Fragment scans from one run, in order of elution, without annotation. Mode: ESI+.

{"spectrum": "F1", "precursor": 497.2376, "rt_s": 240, "msms": {"211.146": 233, "227.135": 252, "229.195": 164, "239.195": 189, "245.155": 205, "257.193": 423, "285.189": 350, "303.196": 1000, "304.202": 483, "321.099": 227, "321.210": 233, "334.085": 211, "405.651": 161, "441.250": 196}}

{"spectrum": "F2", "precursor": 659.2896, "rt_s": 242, "msms": {"188.152": 185, "197.133": 206, "227.147": 224, "239.179": 295, "253.003": 189, "257.147": 174, "257.192": 1000, "258.193": 178, "303.197": 783, "304.931": 182, "321.210": 748, "489.136": 185, "580.159": 203, "606.167": 171}}

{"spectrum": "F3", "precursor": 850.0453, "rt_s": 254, "msms": {"86.097": 115, "155.984": 126, "209.937": 74, "227.931": 109, "266.935": 89, "319.936": 91, "357.203": 81, "512.479": 118, "675.973": 150, "808.004": 1000, "808.957": 105, "808.997": 166, "846.086": 94, "850.047": 176}}

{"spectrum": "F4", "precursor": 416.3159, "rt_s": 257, "msms": {"139.039": 33, "147.072": 31, "181.082": 105, "214.922": 33, "225.104": 37, "226.108": 61, "271.138": 37, "289.135": 31, "293.132": 37, "299.141": 511, "312.151": 35, "379.105": 33, "401.228": 30, "416.318": 1000}}

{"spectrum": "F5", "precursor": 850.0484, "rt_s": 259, "msms": {"245.935": 95, "284.860": 91, "299.928": 155, "451.960": 116, "563.976": 106, "568.896": 108, "575.176": 91, "620.879": 99, "675.975": 93, "702.561": 122, "724.077": 95, "772.257": 99, "808.003": 1000, "809.024": 304}}

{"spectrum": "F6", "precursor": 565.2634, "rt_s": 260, "msms": {"139.076": 168, "207.042": 208, "227.133": 188, "266.000": 184, "363.006": 184, "387.216": 416, "388.226": 188, "389.228": 696, "390.230": 388, "454.108": 200, "456.746": 164, "563.248": 532, "563.366": 200, "565.268": 1000}}

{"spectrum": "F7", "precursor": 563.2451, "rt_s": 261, "msms": {"128.986": 180, "199.021": 449, "265.199": 258, "281.072": 195, "290.222": 191, "349.250": 180, "386.113": 184, "387.216": 1000, "388.122": 164, "388.208": 305, "389.224": 164, "405.237": 434, "422.021": 207, "521.053": 234}}

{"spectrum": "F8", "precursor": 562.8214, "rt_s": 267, "msms": {"89.063": 544, "171.153": 567, "180.053": 444, "185.101": 622, "281.007": 422, "331.235": 1000, "344.185": 489, "362.158": 411, "388.218": 755, "405.719": 722, "442.933": 600, "474.049": 433, "481.053": 411, "557.338": 467}}

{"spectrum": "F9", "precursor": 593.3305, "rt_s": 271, "msms": {"180.103": 98, "285.160": 119, "326.880": 65, "343.164": 619, "344.173": 1000, "345.176": 183, "351.944": 59, "382.172": 80, "452.229": 63, "468.242": 124, "470.273": 65, "518.937": 65, "591.321": 188, "593.333": 645}}

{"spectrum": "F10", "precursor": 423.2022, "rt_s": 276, "msms": {"83.087": 174, "139.148": 226, "158.932": 112, "167.146": 230, "185.094": 112, "199.152": 97, "206.151": 340, "210.185": 303, "217.033": 1000, "232.168": 112, "232.991": 93, "250.182": 153, "278.144": 92, "314.014": 99}}

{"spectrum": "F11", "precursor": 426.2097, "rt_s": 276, "msms": {"185.099": 133, "199.029": 117, "200.033": 85, "206.153": 404, "209.133": 81, "217.030": 380, "225.980": 86, "232.169": 114, "237.111": 81, "250.184": 150, "272.005": 85, "321.061": 103, "418.043": 90, "426.214": 1000}}

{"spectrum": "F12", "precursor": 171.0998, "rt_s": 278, "msms": {"98.975": 139, "100.987": 121, "115.047": 132, "116.994": 128, "132.007": 203, "139.041": 142, "140.939": 125, "148.067": 310, "150.014": 139, "151.933": 139, "153.129": 185, "157.067": 128, "166.002": 142, "171.099": 1000}}

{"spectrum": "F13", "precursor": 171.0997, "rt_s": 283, "msms": {"79.001": 121, "84.996": 98, "94.067": 90, "95.086": 157, "100.992": 100, "119.004": 95, "124.080": 93, "139.036": 154, "145.077": 93, "146.994": 154, "149.036": 90, "157.071": 188, "168.989": 108, "171.101": 1000}}

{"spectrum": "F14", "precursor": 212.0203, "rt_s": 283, "msms": {"95.083": 197, "110.013": 193, "125.991": 171, "143.998": 215, "145.929": 154, "150.079": 145, "165.977": 281, "167.945": 145, "167.994": 869, "178.019": 175, "193.111": 180, "194.010": 351, "195.138": 290, "212.022": 1000}}

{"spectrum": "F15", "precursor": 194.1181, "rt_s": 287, "msms": {"80.949": 151, "100.991": 151, "114.943": 148, "121.062": 129, "123.043": 129, "132.091": 144, "135.080": 174, "138.066": 174, "149.005": 189, "153.027": 170, "158.046": 197, "159.068": 167, "173.062": 136, "194.121": 1000}}

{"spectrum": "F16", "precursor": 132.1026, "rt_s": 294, "msms": {"86.097": 1000, "90.903": 61, "97.011": 100, "117.042": 129, "132.101": 234}}

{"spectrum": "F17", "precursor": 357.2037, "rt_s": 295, "msms": {"81.071": 170, "136.936": 86, "168.982": 119, "178.097": 84, "197.127": 86, "208.959": 101, "250.082": 94, "253.197": 94, "296.158": 84, "309.151": 149, "339.225": 84, "340.662": 129, "355.136": 89, "357.199": 1000}}

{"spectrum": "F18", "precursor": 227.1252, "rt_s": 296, "msms": {"95.087": 154, "124.001": 125, "128.989": 253, "143.999": 137, "157.992": 137, "164.080": 224, "177.012": 129, "181.125": 133, "189.969": 154, "195.088": 149, "197.033": 174, "200.102": 158, "202.123": 149, "227.125": 1000}}

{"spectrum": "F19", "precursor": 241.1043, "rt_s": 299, "msms": {"84.960": 127, "95.067": 120, "113.960": 137, "119.088": 165, "140.069": 131, "143.069": 127, "149.136": 120, "157.996": 124, "159.973": 165, "179.113": 141, "184.999": 182, "197.099": 158, "222.071": 148, "241.104": 1000}}

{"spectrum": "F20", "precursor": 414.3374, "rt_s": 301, "msms": {"124.043": 26, "139.115": 26, "173.130": 42, "175.109": 27, "204.110": 34, "227.100": 24, "247.010": 29, "269.937": 30, "296.159": 23, "300.130": 31, "309.978": 27, "315.168": 24, "412.111": 24, "414.337": 1000}}

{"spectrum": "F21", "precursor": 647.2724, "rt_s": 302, "msms": {"123.081": 237, "251.126": 182, "253.101": 387, "283.107": 348, "299.143": 739, "313.120": 186, "316.128": 202, "327.139": 292, "329.152": 474, "518.880": 202, "549.060": 186, "629.254": 747, "644.001": 312, "647.277": 1000}}

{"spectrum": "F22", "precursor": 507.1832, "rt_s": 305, "msms": {"113.963": 468, "154.930": 238, "172.944": 282, "187.053": 210, "229.952": 222, "315.195": 206, "321.986": 230, "343.142": 353, "443.143": 1000, "444.139": 210, "461.154": 246, "484.177": 218, "485.166": 202, "502.166": 230}}

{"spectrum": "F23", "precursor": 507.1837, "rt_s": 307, "msms": {"113.964": 348, "177.951": 250, "319.069": 250, "329.195": 289, "331.188": 667, "343.138": 304, "385.249": 353, "408.124": 422, "425.140": 328, "443.143": 1000, "444.148": 328, "461.141": 691, "502.178": 427, "505.197": 627}}

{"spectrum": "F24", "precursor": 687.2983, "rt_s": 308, "msms": {"134.093": 123, "139.120": 126, "153.053": 563, "195.066": 1000, "228.133": 150, "253.202": 120, "297.151": 171, "312.148": 126, "319.837": 120, "334.146": 132, "368.122": 144, "426.251": 135, "639.193": 150, "687.303": 245}}

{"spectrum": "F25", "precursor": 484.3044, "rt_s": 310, "msms": {"104.107": 179, "166.065": 97, "184.074": 546, "215.188": 115, "228.146": 100, "238.020": 97, "271.207": 142, "274.889": 93, "287.240": 89, "382.067": 89, "394.121": 104, "446.088": 102, "470.538": 95, "484.308": 1000}}

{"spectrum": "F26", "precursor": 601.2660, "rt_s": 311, "msms": {"85.030": 135, "184.074": 388, "193.035": 141, "198.089": 165, "225.105": 253, "243.113": 182, "267.118": 157, "299.139": 1000, "300.144": 477, "303.132": 529, "386.072": 135, "387.899": 141, "516.181": 141, "601.272": 171}}

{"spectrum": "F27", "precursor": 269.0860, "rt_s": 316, "msms": {"149.061": 194, "149.092": 165, "163.047": 129, "178.098": 152, "181.087": 1000, "191.107": 139, "197.114": 345, "198.130": 174, "199.063": 200, "209.086": 126, "217.079": 155, "223.100": 148, "233.117": 258, "253.074": 361}}

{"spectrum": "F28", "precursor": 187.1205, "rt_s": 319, "msms": {"84.960": 533, "97.102": 115, "98.987": 188, "109.102": 136, "120.982": 132, "128.951": 153, "146.956": 157, "147.025": 171, "156.109": 139, "159.967": 122, "161.064": 139, "162.008": 115, "177.108": 118, "187.119": 1000}}

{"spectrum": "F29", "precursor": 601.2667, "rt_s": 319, "msms": {"104.108": 133, "184.074": 404, "186.114": 113, "207.100": 133, "299.139": 1000, "303.134": 180, "383.198": 109, "395.486": 109, "397.151": 109, "405.204": 124, "502.056": 122, "564.307": 401, "582.323": 186, "598.307": 113}}

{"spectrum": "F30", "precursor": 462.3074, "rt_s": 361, "msms": {"139.078": 76, "141.015": 84, "161.136": 76, "187.112": 92, "202.087": 111, "226.251": 116, "268.265": 557, "286.273": 1000, "331.214": 76, "393.133": 82, "425.943": 97, "428.081": 105, "442.068": 76, "446.262": 158}}

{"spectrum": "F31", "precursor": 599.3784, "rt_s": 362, "msms": {"129.093": 236, "147.115": 158, "173.129": 126, "215.180": 128, "255.217": 133, "297.121": 209, "298.130": 140, "299.148": 153, "351.300": 357, "369.316": 180, "387.329": 1000, "388.335": 241, "393.190": 182, "464.181": 214}}

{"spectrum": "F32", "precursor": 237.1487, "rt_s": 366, "msms": {"83.051": 125, "127.037": 169, "135.079": 353, "138.070": 133, "142.030": 133, "159.016": 173, "174.989": 153, "178.121": 247, "179.066": 145, "194.001": 161, "195.138": 177, "196.145": 196, "209.025": 161, "237.147": 1000}}

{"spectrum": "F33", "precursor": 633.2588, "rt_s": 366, "msms": {"211.143": 85, "212.119": 88, "213.099": 110, "225.106": 102, "239.117": 161, "240.125": 102, "255.114": 165, "271.112": 116, "287.137": 83, "299.139": 1000, "327.132": 112, "427.151": 98, "456.307": 90, "633.254": 987}}

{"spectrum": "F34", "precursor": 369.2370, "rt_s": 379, "msms": {"97.066": 305, "105.071": 355, "192.137": 235, "199.987": 210, "238.147": 390, "241.198": 230, "243.142": 350, "248.996": 220, "284.340": 200, "296.823": 245, "300.977": 205, "351.231": 235, "355.310": 205, "369.241": 1000}}

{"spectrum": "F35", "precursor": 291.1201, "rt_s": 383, "msms": {"97.061": 71, "116.991": 42, "123.016": 104, "139.006": 85, "148.110": 52, "198.043": 67, "206.994": 54, "215.071": 62, "227.103": 69, "231.104": 46, "243.084": 48, "260.962": 110, "263.092": 69, "291.123": 1000}}

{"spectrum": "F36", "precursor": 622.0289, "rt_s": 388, "msms": {"186.965": 34, "229.921": 28, "245.940": 33, "267.938": 41, "269.939": 41, "289.942": 23, "331.953": 46, "351.960": 33, "393.975": 33, "455.988": 36, "477.992": 82, "540.003": 105, "558.018": 45, "622.029": 1000}}

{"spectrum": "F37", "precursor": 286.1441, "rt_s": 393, "msms": {"115.054": 167, "124.085": 111, "135.044": 386, "142.057": 175, "145.070": 105, "171.041": 208, "190.107": 181, "201.053": 392, "202.055": 161, "239.203": 111, "265.138": 199, "267.204": 126, "269.183": 111, "286.141": 1000}}

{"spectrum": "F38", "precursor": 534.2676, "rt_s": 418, "msms": {"119.087": 287, "124.083": 124, "153.999": 264, "155.996": 129, "177.997": 1000, "181.157": 126, "184.078": 309, "298.051": 188, "306.231": 253, "307.248": 228, "363.250": 146, "416.231": 143, "459.239": 904, "460.228": 247}}

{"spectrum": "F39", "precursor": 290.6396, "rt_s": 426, "msms": {"86.976": 317, "98.106": 350, "102.097": 317, "112.991": 1000, "125.001": 577, "149.033": 423, "151.003": 317, "180.156": 374, "184.070": 398, "221.159": 342, "231.064": 317, "240.101": 821, "242.971": 350, "283.112": 431}}

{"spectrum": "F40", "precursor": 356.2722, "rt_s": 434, "msms": {"84.959": 39, "100.077": 53, "101.043": 28, "121.103": 32, "128.070": 1000, "129.073": 43, "142.086": 129, "163.147": 34, "182.127": 36, "310.274": 188, "311.276": 38, "321.070": 27, "339.238": 88, "340.237": 38}}

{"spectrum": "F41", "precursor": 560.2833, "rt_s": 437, "msms": {"86.098": 352, "137.129": 191, "147.014": 226, "153.999": 283, "165.118": 261, "178.005": 469, "179.001": 196, "223.025": 583, "299.060": 204, "332.260": 400, "398.770": 209, "485.256": 352, "486.265": 217, "560.286": 1000}}

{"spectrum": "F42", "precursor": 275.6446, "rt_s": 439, "msms": {"83.086": 495, "93.070": 475, "95.083": 586, "111.119": 495, "165.166": 515, "181.026": 667, "184.077": 687, "196.929": 1000, "198.971": 596, "240.109": 626, "241.091": 495, "252.955": 566, "254.987": 455, "273.003": 495}}

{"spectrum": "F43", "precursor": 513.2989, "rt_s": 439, "msms": {"104.107": 1000, "105.113": 58, "146.980": 141, "163.014": 47, "184.073": 210, "311.259": 180, "335.297": 80, "457.232": 874, "458.238": 168, "467.352": 51, "476.312": 178, "483.762": 47, "511.333": 67, "513.299": 660}}

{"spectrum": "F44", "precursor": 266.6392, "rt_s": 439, "msms": {"104.107": 464, "112.990": 472, "136.928": 216, "139.117": 172, "146.113": 200, "149.012": 356, "154.942": 268, "162.923": 180, "172.954": 392, "180.961": 524, "184.075": 1000, "209.121": 156, "232.075": 228, "237.104": 196}}

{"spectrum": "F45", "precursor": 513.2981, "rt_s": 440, "msms": {"104.107": 1000, "105.107": 83, "124.997": 59, "146.981": 263, "162.950": 59, "184.071": 241, "197.134": 59, "236.986": 56, "311.262": 66, "457.232": 773, "458.237": 212, "466.346": 86, "476.314": 104, "513.294": 425}}

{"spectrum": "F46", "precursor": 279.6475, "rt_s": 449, "msms": {"81.072": 89, "86.096": 250, "104.107": 301, "118.921": 91, "124.999": 415, "162.944": 121, "184.073": 503, "192.953": 76, "198.967": 213, "223.131": 80, "240.100": 1000, "241.101": 116, "258.044": 86, "271.143": 124}}

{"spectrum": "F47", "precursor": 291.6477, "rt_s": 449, "msms": {"86.095": 147, "104.106": 235, "112.991": 144, "118.919": 182, "125.000": 468, "136.933": 321, "162.946": 279, "180.957": 221, "184.075": 801, "198.968": 148, "210.968": 142, "240.100": 1000, "241.100": 165, "249.183": 307}}

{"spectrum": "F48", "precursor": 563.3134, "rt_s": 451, "msms": {"86.097": 41, "104.108": 46, "124.999": 82, "146.981": 58, "184.074": 1000, "507.248": 74}}

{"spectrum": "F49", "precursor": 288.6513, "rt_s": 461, "msms": {"86.097": 157, "95.086": 75, "104.105": 65, "125.001": 167, "130.026": 146, "136.932": 167, "180.956": 94, "184.074": 518, "229.027": 71, "240.099": 1000, "241.100": 57, "258.146": 73, "277.157": 178, "286.351": 66}}

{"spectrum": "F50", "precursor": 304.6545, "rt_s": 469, "msms": {"79.054": 469, "86.097": 469, "118.920": 456, "125.005": 428, "136.931": 347, "149.016": 347, "162.946": 544, "184.074": 1000, "186.103": 286, "212.235": 313, "240.100": 605, "247.073": 313, "277.156": 463, "277.950": 299}}

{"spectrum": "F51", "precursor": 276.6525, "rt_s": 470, "msms": {"104.106": 1000, "118.921": 992, "124.999": 855, "131.003": 532, "154.941": 637, "158.038": 460, "162.949": 541, "172.954": 395, "178.915": 363, "182.028": 363, "184.069": 936, "188.927": 419, "192.959": 653, "256.003": 395}}

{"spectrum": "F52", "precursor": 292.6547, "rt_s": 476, "msms": {"95.085": 133, "104.107": 499, "112.988": 343, "124.999": 323, "131.001": 248, "136.932": 527, "154.941": 337, "162.946": 231, "180.955": 429, "184.073": 1000, "185.075": 138, "226.023": 228, "228.979": 208, "284.152": 138}}

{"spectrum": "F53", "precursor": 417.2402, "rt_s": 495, "msms": {"85.102": 264, "98.986": 652, "121.103": 410, "137.131": 242, "155.013": 764, "173.026": 270, "207.067": 259, "245.230": 309, "263.243": 1000, "294.998": 264, "297.189": 376, "298.204": 382, "360.123": 270, "417.236": 500}}

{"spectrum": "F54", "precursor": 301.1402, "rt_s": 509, "msms": {"98.068": 493, "101.086": 803, "107.049": 549, "151.005": 493, "151.072": 493, "164.107": 507, "175.151": 493, "203.179": 507, "212.938": 507, "245.225": 620, "280.232": 578, "286.130": 563, "291.151": 507, "299.061": 1000}}

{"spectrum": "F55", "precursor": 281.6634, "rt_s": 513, "msms": {"86.098": 97, "98.986": 67, "112.991": 130, "118.922": 84, "125.000": 274, "131.001": 97, "142.134": 67, "176.053": 66, "184.074": 903, "240.099": 1000, "241.110": 94, "245.235": 61, "247.243": 87, "265.254": 63}}

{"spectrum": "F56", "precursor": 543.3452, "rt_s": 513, "msms": {"86.097": 269, "104.107": 237, "146.982": 1000, "162.947": 117, "164.992": 95, "180.959": 73, "184.074": 142, "240.099": 120, "285.278": 82, "341.305": 874, "342.309": 120, "487.281": 504, "488.281": 63, "543.346": 892}}

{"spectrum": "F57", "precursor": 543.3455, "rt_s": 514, "msms": {"86.097": 172, "104.106": 207, "146.982": 852, "181.029": 46, "184.076": 79, "240.099": 163, "267.269": 67, "285.277": 57, "341.305": 770, "342.309": 107, "487.280": 682, "488.283": 95, "513.811": 49, "543.343": 1000}}

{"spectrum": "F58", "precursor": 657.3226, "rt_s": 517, "msms": {"125.003": 63, "159.042": 74, "167.071": 77, "211.089": 97, "286.153": 59, "309.027": 60, "331.155": 111, "373.196": 132, "389.202": 80, "403.183": 59, "445.221": 121, "446.229": 81, "584.256": 62, "657.326": 1000}}

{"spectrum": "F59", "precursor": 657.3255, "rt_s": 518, "msms": {"159.046": 107, "184.070": 208, "273.112": 82, "316.164": 110, "318.134": 130, "329.176": 108, "331.153": 87, "337.203": 85, "389.176": 107, "445.221": 157, "583.239": 148, "598.296": 138, "654.409": 82, "657.328": 1000}}

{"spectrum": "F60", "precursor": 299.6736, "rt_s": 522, "msms": {"83.085": 255, "85.099": 214, "104.105": 498, "112.989": 387, "118.922": 284, "136.929": 509, "162.947": 292, "184.074": 1000, "192.960": 295, "210.968": 181, "228.974": 221, "254.996": 221, "290.861": 210, "299.673": 557}}

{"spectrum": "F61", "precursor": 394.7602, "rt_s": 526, "msms": {"86.096": 98, "104.108": 93, "112.990": 163, "162.949": 112, "184.074": 415, "282.168": 173, "291.171": 715, "299.674": 1000, "300.178": 155, "300.674": 130, "301.170": 92, "308.682": 109, "311.175": 93, "359.247": 88}}

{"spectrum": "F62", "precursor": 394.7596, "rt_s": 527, "msms": {"112.991": 104, "143.090": 68, "162.947": 67, "184.073": 201, "185.084": 64, "282.164": 122, "283.975": 63, "291.171": 685, "291.362": 68, "296.061": 129, "299.674": 1000, "300.177": 106, "302.181": 81, "311.180": 95}}

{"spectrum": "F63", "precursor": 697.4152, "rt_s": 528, "msms": {"86.095": 17, "104.105": 20, "183.058": 17, "184.074": 133, "265.106": 15, "397.278": 14, "421.274": 14, "422.170": 14, "625.313": 19, "693.466": 50, "694.460": 63, "695.331": 17, "695.471": 41, "697.412": 1000}}

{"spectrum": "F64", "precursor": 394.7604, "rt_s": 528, "msms": {"77.006": 286, "96.090": 279, "169.048": 292, "175.031": 313, "180.070": 272, "181.103": 279, "184.070": 708, "186.035": 279, "240.110": 347, "291.174": 959, "299.676": 1000, "313.233": 333, "332.165": 313, "393.202": 497}}

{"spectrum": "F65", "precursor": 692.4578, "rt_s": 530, "msms": {"109.063": 121, "136.080": 127, "165.088": 166, "184.072": 876, "194.114": 146, "215.075": 124, "249.134": 124, "277.221": 194, "279.807": 131, "298.129": 131, "325.007": 134, "348.237": 143, "455.283": 220, "692.462": 1000}}

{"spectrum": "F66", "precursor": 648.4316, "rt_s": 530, "msms": {"121.062": 113, "125.001": 119, "184.074": 855, "185.077": 82, "233.194": 98, "277.213": 140, "346.277": 95, "347.238": 81, "546.341": 85, "603.414": 85, "605.427": 83, "645.418": 86, "646.407": 201, "648.430": 1000}}

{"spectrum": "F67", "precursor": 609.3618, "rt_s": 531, "msms": {"104.100": 21, "109.101": 20, "147.080": 20, "184.073": 78, "452.164": 20, "455.263": 20, "541.883": 24, "565.837": 20, "574.796": 22, "606.363": 43, "606.410": 107, "607.377": 25, "607.418": 40, "609.361": 1000}}

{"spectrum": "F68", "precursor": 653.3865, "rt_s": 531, "msms": {"104.106": 60, "137.060": 36, "165.093": 62, "184.072": 119, "229.090": 40, "288.158": 43, "315.180": 54, "370.041": 32, "425.346": 48, "444.361": 36, "467.090": 32, "650.442": 49, "651.434": 49, "653.390": 1000}}

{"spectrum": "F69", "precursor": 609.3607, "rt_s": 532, "msms": {"95.085": 35, "104.111": 33, "149.098": 32, "184.075": 140, "199.056": 49, "217.047": 30, "327.169": 71, "328.173": 34, "481.232": 33, "506.302": 30, "561.342": 30, "605.086": 32, "606.413": 65, "609.362": 1000}}

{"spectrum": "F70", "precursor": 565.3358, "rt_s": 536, "msms": {"159.117": 38, "237.123": 32, "277.228": 43, "322.671": 34, "347.948": 35, "380.733": 42, "404.292": 36, "439.799": 37, "485.152": 36, "522.450": 32, "523.287": 34, "545.302": 34, "563.339": 53, "565.336": 1000}}

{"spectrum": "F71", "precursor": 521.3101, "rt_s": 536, "msms": {"86.097": 43, "104.107": 310, "125.000": 140, "166.066": 30, "184.073": 1000, "185.077": 37, "258.116": 23, "341.302": 35, "506.363": 89, "521.309": 458}}

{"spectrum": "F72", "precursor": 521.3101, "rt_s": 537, "msms": {"86.096": 71, "104.106": 296, "125.000": 130, "184.073": 1000, "185.076": 29, "258.109": 55, "506.363": 73, "521.310": 626}}

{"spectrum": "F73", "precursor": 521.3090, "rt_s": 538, "msms": {"86.096": 23, "104.107": 266, "105.111": 27, "125.001": 120, "166.061": 24, "184.074": 1000, "185.079": 46, "258.107": 33, "341.307": 37, "506.372": 60, "518.379": 31, "521.308": 326}}

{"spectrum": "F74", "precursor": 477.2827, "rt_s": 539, "msms": {"157.019": 30, "184.075": 95, "200.152": 30, "287.239": 30, "322.192": 32, "330.657": 44, "341.675": 36, "411.241": 36, "432.291": 34, "458.316": 35, "474.334": 37, "474.374": 34, "475.338": 61, "477.283": 1000}}

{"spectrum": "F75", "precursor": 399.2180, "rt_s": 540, "msms": {"125.022": 80, "159.009": 117, "160.013": 60, "201.046": 68, "209.182": 55, "247.135": 60, "254.964": 55, "263.199": 61, "304.929": 59, "313.179": 256, "314.183": 72, "386.955": 81, "397.237": 65, "399.216": 1000}}

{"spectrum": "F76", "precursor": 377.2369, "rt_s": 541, "msms": {"83.051": 143, "87.045": 290, "104.109": 137, "105.000": 514, "107.083": 156, "119.015": 1000, "137.027": 283, "191.037": 499, "199.051": 122, "235.179": 153, "326.780": 134, "368.361": 156, "369.358": 153, "377.237": 290}}

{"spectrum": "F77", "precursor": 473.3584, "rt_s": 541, "msms": {"137.107": 555, "159.118": 355, "184.073": 1000, "184.905": 326, "185.138": 370, "189.161": 333, "191.038": 319, "213.112": 370, "242.998": 489, "249.186": 348, "251.055": 326, "279.212": 363, "339.222": 348, "471.298": 511}}

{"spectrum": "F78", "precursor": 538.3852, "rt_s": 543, "msms": {"81.071": 65, "104.105": 309, "111.116": 63, "184.074": 868, "197.048": 77, "282.278": 67, "312.280": 63, "340.332": 109, "351.178": 67, "497.320": 66, "501.393": 81, "519.407": 63, "521.393": 87, "538.384": 1000}}

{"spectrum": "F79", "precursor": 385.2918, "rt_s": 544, "msms": {"156.957": 68, "184.078": 94, "203.974": 66, "237.104": 81, "260.107": 81, "278.285": 77, "278.927": 69, "295.161": 86, "299.043": 81, "320.105": 69, "325.206": 101, "345.054": 83, "383.244": 111, "385.289": 1000}}

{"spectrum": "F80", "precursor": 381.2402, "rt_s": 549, "msms": {"145.100": 50, "157.100": 56, "165.061": 51, "182.989": 53, "184.076": 78, "265.130": 68, "291.168": 65, "299.278": 50, "312.247": 63, "361.237": 54, "362.269": 56, "370.226": 74, "379.286": 124, "381.243": 1000}}

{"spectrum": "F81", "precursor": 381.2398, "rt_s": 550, "msms": {"111.118": 62, "162.097": 51, "174.996": 85, "247.170": 51, "253.136": 58, "255.127": 74, "273.259": 55, "335.308": 56, "340.158": 51, "341.250": 55, "363.324": 52, "368.339": 62, "379.142": 67, "381.239": 1000}}

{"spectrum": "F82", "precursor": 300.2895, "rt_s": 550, "msms": {"105.068": 58, "119.084": 52, "146.118": 78, "155.146": 55, "197.157": 67, "211.944": 53, "230.156": 60, "240.245": 62, "258.159": 58, "263.235": 88, "281.247": 90, "282.283": 118, "283.269": 147, "300.292": 1000}}

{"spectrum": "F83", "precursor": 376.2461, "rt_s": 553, "msms": {"85.104": 25, "102.093": 45, "109.101": 38, "113.134": 27, "127.002": 24, "127.113": 22, "137.117": 23, "159.089": 23, "163.154": 27, "204.099": 22, "316.215": 46, "333.688": 27, "374.329": 30, "376.247": 1000}}

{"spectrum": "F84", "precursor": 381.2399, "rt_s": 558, "msms": {"81.071": 53, "104.106": 35, "131.086": 46, "139.080": 36, "184.072": 67, "208.123": 40, "262.246": 41, "265.259": 37, "317.145": 36, "322.830": 36, "324.916": 44, "341.248": 38, "363.289": 60, "381.241": 1000}}

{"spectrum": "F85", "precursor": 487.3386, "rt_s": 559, "msms": {"95.085": 59, "141.129": 59, "181.124": 58, "184.067": 56, "205.164": 83, "279.229": 77, "289.218": 68, "291.234": 57, "301.237": 58, "353.703": 63, "449.370": 85, "467.382": 67, "485.321": 288, "487.336": 1000}}

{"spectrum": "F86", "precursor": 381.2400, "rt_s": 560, "msms": {"85.063": 49, "120.062": 42, "142.075": 50, "147.077": 44, "191.082": 47, "232.065": 58, "262.253": 81, "295.202": 45, "313.197": 46, "315.143": 45, "343.256": 132, "379.194": 44, "379.282": 97, "381.243": 1000}}

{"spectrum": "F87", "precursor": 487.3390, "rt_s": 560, "msms": {"123.118": 103, "141.126": 90, "159.079": 83, "161.132": 115, "184.070": 196, "188.083": 103, "243.211": 98, "319.268": 80, "389.332": 108, "403.349": 79, "449.366": 84, "467.372": 284, "485.317": 276, "487.343": 1000}}

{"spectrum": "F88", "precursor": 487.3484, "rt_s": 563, "msms": {"129.062": 129, "195.990": 143, "226.978": 143, "283.186": 146, "289.220": 151, "299.260": 146, "315.128": 129, "354.396": 197, "361.276": 129, "449.367": 214, "467.371": 511, "484.292": 234, "485.329": 1000, "485.383": 137}}

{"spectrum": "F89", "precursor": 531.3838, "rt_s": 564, "msms": {"81.069": 54, "97.065": 40, "135.114": 40, "139.076": 52, "177.027": 41, "195.147": 44, "229.082": 64, "253.125": 42, "258.991": 43, "261.180": 48, "499.531": 49, "515.364": 63, "529.352": 84, "531.387": 1000}}

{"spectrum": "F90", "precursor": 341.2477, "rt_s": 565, "msms": {"91.054": 418, "117.069": 276, "119.084": 293, "131.087": 207, "133.105": 342, "141.069": 220, "143.083": 375, "157.100": 418, "171.116": 280, "173.135": 362, "181.132": 214, "213.164": 227, "291.209": 257, "341.251": 1000}}

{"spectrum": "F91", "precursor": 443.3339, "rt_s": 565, "msms": {"95.085": 43, "120.091": 25, "130.080": 25, "164.145": 30, "169.101": 26, "184.078": 26, "263.272": 26, "279.198": 36, "282.246": 31, "323.238": 26, "347.296": 27, "384.068": 27, "399.234": 32, "443.335": 1000}}

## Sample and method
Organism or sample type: Homo sapiens
Mass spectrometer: maXis 4G
Preparation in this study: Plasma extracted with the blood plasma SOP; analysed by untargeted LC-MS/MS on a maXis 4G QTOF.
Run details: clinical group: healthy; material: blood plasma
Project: Nobel twin study blood plasma
Keywords: blood, serum, twins, NAFLD, Cirrhosis
